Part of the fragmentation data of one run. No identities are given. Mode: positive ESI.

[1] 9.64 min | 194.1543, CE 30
major [>20%]: 194.1542 | minor [<20%]: 98.0598 / 104.0707 / 129.0730 / 135.0442

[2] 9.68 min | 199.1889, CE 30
major [>20%]: 199.1889 | minor [<20%]: 74.0965 / 80.9481 / 82.9451 / 100.0759

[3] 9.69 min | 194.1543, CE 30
major [>20%]: 194.1542 | minor [<20%]: 98.0601 / 104.0708 / 129.0732 / 135.0443

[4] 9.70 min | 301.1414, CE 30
major [>20%]: 301.1421

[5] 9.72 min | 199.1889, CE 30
major [>20%]: 199.1889 | minor [<20%]: 74.0967 / 80.9479 / 82.9450 / 100.0757

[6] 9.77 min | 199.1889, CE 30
major [>20%]: 199.1890 | minor [<20%]: 74.0966 / 80.9480 / 82.9451 / 100.0758

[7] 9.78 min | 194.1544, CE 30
major [>20%]: 194.1542 | minor [<20%]: 98.0600 / 104.0707 / 129.0729 / 135.0443

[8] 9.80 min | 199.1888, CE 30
major [>20%]: 199.1889 | minor [<20%]: 74.0966 / 80.9482

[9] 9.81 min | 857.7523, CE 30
major [>20%]: 857.7524 | minor [<20%]: 95.3015 / 95.3089 / 304.2069

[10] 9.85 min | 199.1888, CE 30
major [>20%]: 199.1889 | minor [<20%]: 74.0966 / 100.0757

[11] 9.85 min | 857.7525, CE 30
major [>20%]: 857.7518 | minor [<20%]: 95.3016 / 95.3093 / 214.4260

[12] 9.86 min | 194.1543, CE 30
major [>20%]: 194.1541 | minor [<20%]: 98.0600 / 104.0706 / 129.0729 / 135.0441

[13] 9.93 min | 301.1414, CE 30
major [>20%]: 301.1434 | minor [<20%]: 81.0702 / 95.0854 / 106.0652 / 107.0682 / 219.2055 / 283.1370

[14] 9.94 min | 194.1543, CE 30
major [>20%]: 194.1542 | minor [<20%]: 98.0602 / 104.0708 / 129.0729 / 135.0444

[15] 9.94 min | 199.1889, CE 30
major [>20%]: 199.1889 | minor [<20%]: 74.0965

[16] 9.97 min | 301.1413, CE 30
major [>20%]: 301.1425 | minor [<20%]: 106.0651

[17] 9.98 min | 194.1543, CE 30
major [>20%]: 194.1542 | minor [<20%]: 98.0604 / 104.0709 / 129.0730 / 135.0442

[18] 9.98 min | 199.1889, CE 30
major [>20%]: 199.1889 | minor [<20%]: 74.0966 / 80.9478 / 82.9451 / 100.0756

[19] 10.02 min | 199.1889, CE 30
major [>20%]: 199.1888 | minor [<20%]: 74.0966 / 80.9480 / 100.0757

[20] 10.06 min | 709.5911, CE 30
major [>20%]: 709.5902 | minor [<20%]: 301.2142

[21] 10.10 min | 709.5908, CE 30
major [>20%]: 709.5900 | minor [<20%]: 301.2140

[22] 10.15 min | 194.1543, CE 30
major [>20%]: 194.1542 | minor [<20%]: 98.0601 / 104.0708 / 129.0731 / 135.0439

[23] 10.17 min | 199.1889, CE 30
major [>20%]: 199.1890 | minor [<20%]: 74.0965 / 80.9480 / 82.9448 / 100.0759

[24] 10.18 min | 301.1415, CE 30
major [>20%]: 301.1421

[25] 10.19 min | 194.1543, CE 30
major [>20%]: 194.1541 | minor [<20%]: 98.0601 / 104.0708 / 129.0732 / 135.0443

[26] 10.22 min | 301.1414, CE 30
major [>20%]: 301.1421

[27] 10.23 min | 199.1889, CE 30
major [>20%]: 199.1889 | minor [<20%]: 74.0967 / 80.9479 / 100.0758

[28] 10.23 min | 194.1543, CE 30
major [>20%]: 194.1541 | minor [<20%]: 98.0604 / 104.0707 / 129.0732 / 135.0441

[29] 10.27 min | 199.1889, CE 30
major [>20%]: 199.1890 | minor [<20%]: 74.0965

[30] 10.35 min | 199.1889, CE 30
major [>20%]: 199.1889 | minor [<20%]: 74.0966

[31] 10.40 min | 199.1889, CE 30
major [>20%]: 199.1889 | minor [<20%]: 74.0966 / 80.9479 / 83.0857 / 100.0757

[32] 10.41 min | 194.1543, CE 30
major [>20%]: 194.1542 | minor [<20%]: 98.0601 / 104.0706 / 129.0730 / 135.0440

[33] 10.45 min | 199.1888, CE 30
major [>20%]: 199.1889 | minor [<20%]: 74.0965 / 80.9480 / 100.0758

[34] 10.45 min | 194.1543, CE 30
major [>20%]: 194.1542 | minor [<20%]: 98.0600 / 104.0707 / 129.0728 / 135.0444

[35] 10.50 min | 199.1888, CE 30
major [>20%]: 199.1889 | minor [<20%]: 74.0967

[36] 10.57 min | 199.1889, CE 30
major [>20%]: 199.1889 | minor [<20%]: 74.0966 / 80.9480 / 83.0857 / 100.0759

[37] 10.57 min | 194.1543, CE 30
major [>20%]: 194.1541 | minor [<20%]: 98.0600 / 104.0708 / 129.0732 / 135.0439

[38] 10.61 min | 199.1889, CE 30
major [>20%]: 199.1889 | minor [<20%]: 74.0965 / 80.9480 / 82.9452 / 100.0757

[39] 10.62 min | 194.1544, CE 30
major [>20%]: 194.1542 | minor [<20%]: 98.0601 / 104.0706 / 129.0731 / 135.0442

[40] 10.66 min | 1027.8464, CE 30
major [>20%]: 1027.8456 | minor [<20%]: 81.0702 / 256.9468 / 256.9798 / 771.6053

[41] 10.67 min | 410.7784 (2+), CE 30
major [>20%]: 184.0736 | minor [<20%]: 81.0701 / 86.0966 / 93.0701 / 95.0857 / 124.9999 / 179.1436 / 185.0769 / 303.2323 / 305.2462 / 359.2581 / 410.7776 / 637.4836 / 638.4880

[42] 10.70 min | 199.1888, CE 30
major [>20%]: 199.1889 | minor [<20%]: 74.0966

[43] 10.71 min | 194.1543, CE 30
major [>20%]: 194.1542 | minor [<20%]: 98.0601 / 104.0708 / 129.0728 / 135.0443

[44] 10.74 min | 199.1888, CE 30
major [>20%]: 199.1890 | minor [<20%]: 74.0967 / 80.9480

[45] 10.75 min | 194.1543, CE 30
major [>20%]: 194.1542 | minor [<20%]: 98.0600 / 104.0708 / 129.0728 / 135.0444

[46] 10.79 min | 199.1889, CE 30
major [>20%]: 199.1889 | minor [<20%]: 74.0965 / 80.9480 / 83.0856

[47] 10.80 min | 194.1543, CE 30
major [>20%]: 194.1542 | minor [<20%]: 98.0598 / 104.0707 / 129.0728 / 135.0441

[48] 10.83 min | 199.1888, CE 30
major [>20%]: 199.1889 | minor [<20%]: 74.0966 / 80.9480 / 82.9448 / 83.0854 / 100.0758

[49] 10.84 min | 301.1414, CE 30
major [>20%]: 301.1419 | minor [<20%]: 214.2618

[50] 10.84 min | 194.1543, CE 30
major [>20%]: 194.1541 | minor [<20%]: 98.0602 / 104.0709 / 129.0732 / 135.0440

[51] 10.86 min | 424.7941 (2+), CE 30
major [>20%]: 184.0736 | minor [<20%]: 81.0701 / 86.0965 / 93.0699 / 95.0857 / 125.0000 / 175.1485 / 179.1434 / 185.0770 / 331.2631 / 387.2899 / 424.7943 / 665.5139 / 666.5193

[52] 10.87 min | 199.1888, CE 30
major [>20%]: 199.1889 | minor [<20%]: 74.0965 / 80.9479 / 82.9449 / 100.0758

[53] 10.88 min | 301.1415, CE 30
major [>20%]: 301.1418 | minor [<20%]: 214.2733

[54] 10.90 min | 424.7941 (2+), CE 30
major [>20%]: 184.0735 | minor [<20%]: 81.0699 / 86.0965 / 93.0702 / 95.0858 / 121.1014 / 124.9999 / 179.1434 / 185.0767 / 331.2634 / 387.2898 / 424.7940 / 665.5153 / 666.5214

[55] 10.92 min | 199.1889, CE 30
major [>20%]: 199.1889 | minor [<20%]: 74.0966 / 80.9479 / 82.9449 / 100.0757

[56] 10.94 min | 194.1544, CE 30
major [>20%]: 194.1542 | minor [<20%]: 98.0601 / 104.0707 / 129.0730 / 135.0442

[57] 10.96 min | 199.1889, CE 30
major [>20%]: 199.1890 | minor [<20%]: 74.0965 / 80.9480 / 82.9451 / 100.0758

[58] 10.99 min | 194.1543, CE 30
major [>20%]: 194.1542 | minor [<20%]: 98.0603 / 104.0708 / 129.0735 / 135.0443

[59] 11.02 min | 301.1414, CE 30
major [>20%]: 301.1421

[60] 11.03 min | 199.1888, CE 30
major [>20%]: 199.1890 | minor [<20%]: 74.0965 / 80.9481 / 82.9450 / 100.0760

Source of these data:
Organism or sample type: Arabidopsis thaliana
Acquired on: Thermo Q Exactive HF hybrid Orbitrap
Material: plant tissue
Method: lipidomics, CSH C18, positive mode
Data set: Arabidopsis Nit1 knockout metabolomics
Accession: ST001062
